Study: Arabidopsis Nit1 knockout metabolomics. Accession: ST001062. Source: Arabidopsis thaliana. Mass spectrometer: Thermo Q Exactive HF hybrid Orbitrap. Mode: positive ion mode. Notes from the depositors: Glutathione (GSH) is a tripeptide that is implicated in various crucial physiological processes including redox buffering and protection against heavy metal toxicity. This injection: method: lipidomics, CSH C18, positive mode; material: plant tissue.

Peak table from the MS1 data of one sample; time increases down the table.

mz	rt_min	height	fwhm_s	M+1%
213.195	9.84	7.0e5	4	24
681.559	9.84	5.5e5	4	-
879.807	9.84	5.4e5	2	68
817.760	9.85	4.3e6	4	69
682.651	9.85	4.2e6	8	52
673.593	9.85	2.6e6	5	45
381.352	9.85	6.8e5	5	-
279.232	9.85	6.4e5	5	-
812.729	9.88	4.6e6	3	64
545.509	9.88	2.2e6	3	43
687.607	9.88	1.4e6	5	51
817.686	9.88	1.1e6	2	50
711.549	9.88	7.8e5	3	-
297.258	9.91	2.7e6	5	-
424.794	9.91	8.0e5	4	49
1144.369	9.92	2.5e6	3	67
1142.369	9.92	2.2e6	3	108
214.106	9.92	6.6e5	20	-
191.180	9.94	3.0e6	3	22
664.604	9.94	2.5e6	4	46
369.352	9.94	2.1e6	4	30
217.195	9.94	1.9e6	3	19
725.564	9.94	1.5e6	4	52
209.081	9.94	1.5e6	4	-
271.242	9.94	1.3e6	5	19
257.227	9.94	1.1e6	5	-
177.164	9.94	1.1e6	2	-
285.258	9.94	1.0e6	3	31
163.148	9.94	8.4e5	3	-
669.559	9.94	6.2e5	5	50
298.261	9.94	6.2e5	6	-
1147.367	9.94	5.7e5	4	42
1016.844	9.94	5.6e5	4	70
203.180	9.94	4.7e6	3	14
205.195	9.94	1.7e6	3	13
299.274	9.94	1.3e6	3	28
722.682	9.94	1.2e6	3	45
327.305	9.94	1.2e6	6	30
191.071	9.94	1.1e6	6	-
176.155	9.94	1.0e6	3	-
